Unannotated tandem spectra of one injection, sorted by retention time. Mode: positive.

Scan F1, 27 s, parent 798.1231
132.044 31
160.076 999
161.079 95
177.103 819
178.106 160
622.028 35

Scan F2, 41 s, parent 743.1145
105.071 195
122.096 180
622.029 999
623.032 127
644.011 99

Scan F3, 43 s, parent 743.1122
105.071 124
122.059 42
122.097 186
622.029 999
623.025 116
644.011 205
645.005 32

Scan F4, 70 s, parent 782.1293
144.081 999
145.084 125
161.108 225
622.030 171

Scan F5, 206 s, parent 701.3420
86.097 226
104.053 296
146.061 44
157.095 33
159.059 230
162.057 82
189.072 71
200.069 45
202.088 42
219.112 46
220.133 368
221.136 77
222.097 63
225.161 117
245.187 209
247.145 92
248.076 37
248.128 289
249.136 52
267.117 461
268.121 34
274.158 44
275.139 151
276.070 79
293.097 999
294.099 149
295.096 55
302.153 95
305.117 43
309.130 44
349.216 63
406.179 293
407.184 56
537.275 128
555.286 64
644.014 91

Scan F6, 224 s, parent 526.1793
136.920 82
187.092 49
190.951 83
195.960 56
366.138 54
370.177 50
387.191 84
388.185 56
405.202 91
425.130 99
426.138 52
461.151 56
467.138 74
485.154 539
486.157 144
487.151 68
503.164 999
504.168 226
505.160 90
521.169 54
523.312 59

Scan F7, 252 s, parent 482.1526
158.905 46
170.092 186
197.141 61
198.140 48
241.128 259
269.182 51
325.146 117
343.161 167
359.130 143
360.133 48
361.171 212
362.174 47
377.140 109
379.180 71
423.112 699
424.119 158
441.126 999
442.129 143
443.130 100
457.103 52
459.137 502
460.135 118

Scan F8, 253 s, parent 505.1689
136.922 51
154.933 65
172.944 67
325.154 56
343.160 133
361.169 204
362.172 51
379.179 118
423.114 545
424.117 107
425.119 56
441.126 999
442.127 223
443.125 62
459.137 767
460.137 122
461.137 56
477.147 55
478.137 31

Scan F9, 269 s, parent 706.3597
458.207 999
459.212 310
460.214 49
582.280 86
644.010 31
706.360 649

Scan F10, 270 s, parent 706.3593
398.184 38
458.208 999
459.213 416
460.209 66
582.276 93
622.019 38
644.015 89
706.361 603

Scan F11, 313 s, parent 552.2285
147.118 67
161.135 37
175.150 35
215.181 52
243.212 52
319.157 38
357.280 131
383.080 44
395.227 616
396.227 192
413.239 839
414.245 184
415.245 75
419.029 35
431.248 267
432.255 208
449.262 81
493.125 51
493.195 833
494.141 50
494.197 173
495.195 87
511.202 999
512.206 266
513.214 96
529.214 659
530.213 271
531.216 123
547.223 155
548.220 49

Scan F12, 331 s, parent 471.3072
211.149 52
427.212 60
469.293 999
471.305 183

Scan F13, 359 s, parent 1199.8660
413.267 637
414.271 187
415.283 999
416.286 243
417.290 41
433.293 137
434.298 33
807.573 180
808.577 89

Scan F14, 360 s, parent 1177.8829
339.269 64
355.264 74
357.279 999
358.283 290
359.285 36
373.275 100
374.277 35
375.289 163
376.292 43
783.575 46
784.579 44
785.590 94
786.594 45

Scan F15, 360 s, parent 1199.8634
413.267 999
414.270 343
415.282 470
416.286 105
433.293 75
805.562 30
807.573 47

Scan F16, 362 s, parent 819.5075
413.269 71
429.231 541
430.238 181
447.244 787
448.245 275
449.247 91
465.256 187
819.509 999

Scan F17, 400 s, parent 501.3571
501.356 999

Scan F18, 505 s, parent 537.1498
73.047 141
147.066 38
149.047 49
207.032 100
223.064 432
224.062 87
225.045 283
226.048 95
227.024 40
256.266 39
266.999 239
268.001 64
268.980 63
281.053 200
282.052 44
282.287 71
283.043 77
285.010 579
286.007 86
287.010 79
297.081 62
299.063 345
300.064 78
301.058 41
303.024 79
311.292 45
355.071 999
356.068 343
357.070 179
358.075 82
359.024 32
371.104 150
372.100 38
373.081 41
419.240 41
497.279 38

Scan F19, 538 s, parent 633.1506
73.048 17
149.046 13
167.053 15
209.032 12
223.065 84
224.062 25
225.061 48
226.042 17
227.044 21
269.001 16
281.056 25
283.045 24
283.265 15
285.012 38
286.011 29
287.010 34
288.011 15
297.083 19
299.064 48
300.061 38
301.062 28
302.061 12
343.018 13
355.070 73
356.072 61
357.069 172
358.065 51
359.029 20
359.063 31
360.029 13
361.025 32
371.098 14
373.103 37
374.094 19
431.086 24
633.150 999

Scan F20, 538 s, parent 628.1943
73.048 91
149.045 71
167.056 57
207.032 88
223.065 490
224.065 84
225.044 170
226.046 53
267.000 166
281.052 170
282.051 43
285.010 308
286.011 74
287.008 57
297.084 62
299.064 469
300.062 84
301.059 80
341.019 87
355.071 999
356.071 295
357.068 197
358.067 39
359.028 194
360.027 71
371.100 170
372.102 82
373.095 55
429.092 69
445.118 32

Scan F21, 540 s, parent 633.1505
73.048 13
209.034 14
223.064 82
224.064 47
225.054 32
227.041 29
267.002 43
268.004 17
268.993 23
281.049 29
282.052 11
283.051 45
285.009 37
286.012 59
287.009 34
288.011 17
297.079 13
299.063 50
300.062 29
301.060 49
309.285 13
341.016 16
342.011 13
343.019 26
355.072 82
356.071 92
357.068 166
358.072 31
359.034 22
360.025 16
361.025 25
371.098 11
373.099 25
374.089 20
431.091 14
633.151 999

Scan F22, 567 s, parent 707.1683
149.045 10
167.056 11
208.033 8
223.065 25
224.068 15
225.060 29
226.047 9
266.999 13
269.002 14
281.050 24
283.056 15
285.012 26
287.008 18
297.081 16
299.065 31
300.061 26
301.061 30
341.020 8
342.021 14
343.017 10
355.071 77
356.072 43
357.068 94
358.075 36
359.033 39
360.030 31
361.028 37
371.101 23
372.101 10
373.103 26
429.083 11
430.089 10
431.088 30
432.085 11
447.119 15
707.169 999

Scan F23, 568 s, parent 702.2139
73.047 67
149.046 123
167.056 67
207.032 37
223.065 457
224.065 97
225.044 152
267.001 133
268.998 30
281.053 194
282.052 60
285.009 261
286.012 99
287.010 42
297.082 116
299.061 456
300.067 110
301.063 68
303.021 38
341.019 176
342.017 72
355.070 999
356.071 310
357.068 195
358.071 58
359.029 326
360.029 134
361.024 59
371.104 253
372.102 55
373.098 113
429.089 248
430.089 100
431.086 44
445.120 54

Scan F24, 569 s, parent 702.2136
73.046 95
147.067 53
149.044 96
167.055 56
207.032 57
223.065 488
224.064 83
225.043 151
266.999 170
267.999 73
268.998 77
281.052 230
282.047 83
285.009 312
286.009 87
297.084 91
299.063 387
300.065 105
301.063 55
341.019 207
342.022 97
355.071 999
356.008 36
356.071 393
357.069 229
358.068 49
359.030 392
360.031 142
361.029 63
371.102 264
372.100 109
373.098 63
429.091 316
430.093 60
431.084 60
445.119 80

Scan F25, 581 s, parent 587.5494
558.019 68
587.548 999

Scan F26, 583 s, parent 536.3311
138.913 50
147.114 63
184.890 70
225.045 50
253.044 608
254.045 78
266.998 70
271.049 58
281.294 154
282.279 800
283.286 197
285.011 84
299.060 53
299.309 162
300.308 87
309.105 999
310.111 145
318.791 75
355.069 50
356.068 56
365.168 799
366.170 216
367.178 54
371.158 53
379.785 61
408.790 55
421.232 184
499.272 200

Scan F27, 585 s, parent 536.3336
223.070 55
225.036 57
253.045 105
281.295 160
282.279 999
283.282 243
285.011 93
299.307 330
309.107 290
318.792 76
336.803 74
355.068 166
365.166 338
381.801 55
408.783 70
426.793 57
471.804 67
499.277 135

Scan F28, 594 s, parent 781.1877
147.064 15
149.044 26
207.033 28
223.064 63
225.041 16
225.076 20
281.052 45
282.053 36
283.047 22
285.010 22
286.010 32
287.008 39
299.066 56
300.060 46
301.060 46
341.019 36
342.014 17
343.017 25
344.012 24
355.070 155
356.069 114
357.067 137
358.068 54
359.029 51
359.068 35
360.030 35
361.025 33
371.097 24
372.103 47
373.095 48
374.107 16
429.091 28
430.085 46
431.082 31
447.118 24
781.187 999

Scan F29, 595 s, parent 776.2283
73.047 72
149.044 79
167.054 70
223.063 288
224.064 43
225.043 105
266.998 66
281.052 186
282.050 60
283.049 41
285.010 162
286.008 66
287.009 42
297.082 90
299.061 296
300.060 117
301.060 61
341.018 172
342.021 71
343.017 41
355.070 999
356.071 271
357.066 171
359.028 274
360.029 122
361.029 76
371.102 374
372.100 139
373.098 90
415.040 64
429.089 221
430.090 116
431.089 60
445.120 74
446.119 48
503.105 46

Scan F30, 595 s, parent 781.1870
73.047 25
149.045 29
167.055 23
223.063 83
224.067 21
225.046 34
267.004 24
269.000 23
281.053 37
282.052 28
283.049 20
285.010 55
286.012 33
287.009 31
299.063 64
300.064 43
301.059 36
302.062 19
341.016 21
342.020 27
343.014 26
355.071 179
356.071 130
357.069 149
358.068 45
359.030 64
360.029 39
361.028 60
371.100 42
372.099 19
373.096 53
429.089 25
430.089 28
431.088 47
432.089 22
781.188 999

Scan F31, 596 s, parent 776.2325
147.066 38
149.044 74
167.056 62
223.065 294
224.065 51
225.045 106
239.097 46
267.000 93
281.050 200
282.051 41
285.011 189
286.012 57
297.083 104
298.086 38
299.063 376
300.065 85
301.060 77
341.018 159
342.021 43
355.071 999
356.071 340
357.070 232
358.066 44
359.029 317
360.028 107
361.029 58
371.102 321
372.102 136
373.100 82
415.035 57
429.087 190
430.088 89
431.087 55
445.120 87
446.122 47
503.107 41

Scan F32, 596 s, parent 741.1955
73.048 92
147.065 190
149.046 340
167.056 269
207.033 84
221.085 159
225.044 232
226.046 58
239.097 245
240.097 53
266.998 61
281.051 468
282.053 125
283.050 50
285.009 108
299.063 999
300.064 249
301.058 143
326.969 120
341.018 252
342.017 114
343.016 52
344.979 127
345.978 46
355.071 246
356.071 100
357.067 45
359.030 460
360.030 141
361.028 96
400.987 49
415.037 300
416.035 102
417.033 63
429.089 112
503.110 48

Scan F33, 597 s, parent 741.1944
73.047 82
147.067 274
149.046 439
167.056 229
207.032 56
221.086 223
223.085 74
225.044 200
227.039 61
239.096 240
240.099 82
281.052 559
282.052 152
283.048 95
285.011 145
299.063 999
300.064 280
301.060 184
326.967 68
327.966 54
341.018 310
342.018 60
343.020 81
344.976 191
345.975 61
355.070 218
356.077 60
359.030 526
360.029 112
361.025 87
415.038 276
416.041 126
417.033 91
429.091 107
430.089 76
503.111 62

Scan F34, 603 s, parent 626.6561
190.903 67
223.067 54
289.946 45
333.953 31
355.067 73
393.968 33
456.992 31
476.996 46
478.003 36
478.991 61
540.010 63
541.011 168
542.002 85
559.027 70
622.030 40
623.030 999
624.033 773
625.044 89

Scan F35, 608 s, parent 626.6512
355.072 38
393.973 34
456.997 48
475.999 36
477.991 40
541.006 186
559.012 51
622.028 84
623.032 999
624.030 788
625.036 87

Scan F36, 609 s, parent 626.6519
169.005 31
190.903 44
232.981 36
250.910 34
299.064 50
393.975 35
395.979 32
475.992 31
477.999 63
478.992 94
540.003 39
541.010 174
542.007 67
559.016 52
622.034 61
622.948 39
623.032 999
624.034 703
625.040 91

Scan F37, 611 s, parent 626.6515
169.008 31
190.905 77
299.066 76
331.961 50
334.952 40
356.072 49
394.978 49
416.968 37
456.990 71
475.997 33
476.984 42
478.997 50
540.005 40
541.009 185
542.011 62
559.021 46
622.028 83
623.035 999
624.032 683
625.041 74

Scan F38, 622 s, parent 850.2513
73.047 38
149.046 41
167.054 45
207.032 35
221.085 38
223.065 148
224.064 42
225.045 59
266.999 51
281.052 121
285.011 84
297.084 104
299.062 181
300.062 71
341.018 126
342.016 35
355.070 999
356.070 392
357.069 152
358.071 36
359.030 265
360.030 99
361.027 46
371.102 340
372.104 127
373.094 59
374.090 33
415.041 48
429.090 211
430.088 90
431.085 68
445.122 76
446.118 59
447.119 31
503.112 35

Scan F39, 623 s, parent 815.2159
73.047 83
147.067 125
149.045 228
167.056 94
221.085 287
222.084 74
225.044 112
226.043 48
239.096 386
240.096 104
267.000 98
281.051 286
282.052 68
283.050 42
285.010 233
286.012 39
299.061 526
300.061 118
301.060 74
326.968 44
341.019 131
344.977 57
355.070 999
356.070 383
357.068 183
358.066 39
359.029 201
360.031 95
373.081 72
400.991 57
415.036 153
416.040 62
417.039 51
418.994 72
429.089 57
430.092 42

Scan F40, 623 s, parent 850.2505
73.047 42
149.047 48
207.030 34
223.064 249
224.067 52
225.043 90
239.093 36
267.002 53
281.051 138
282.052 39
285.011 178
286.011 49
297.083 82
299.062 298
300.064 99
301.061 42
341.021 123
342.016 50
355.071 999
356.071 345
357.069 191
358.069 55
359.030 262
360.031 92
361.027 59
371.102 365
372.103 131
373.096 65
374.090 30
415.039 56
429.089 234
430.090 75
431.088 57
445.120 87
446.119 46
503.106 32

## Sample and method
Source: Acinonyx jubatus
Instrument: maXis
Preparation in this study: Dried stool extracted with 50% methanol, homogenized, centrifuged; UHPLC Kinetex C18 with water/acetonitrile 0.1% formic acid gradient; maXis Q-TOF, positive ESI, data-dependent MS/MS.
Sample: health: healthy; treatment: pre-transition diet; material: feces
Study: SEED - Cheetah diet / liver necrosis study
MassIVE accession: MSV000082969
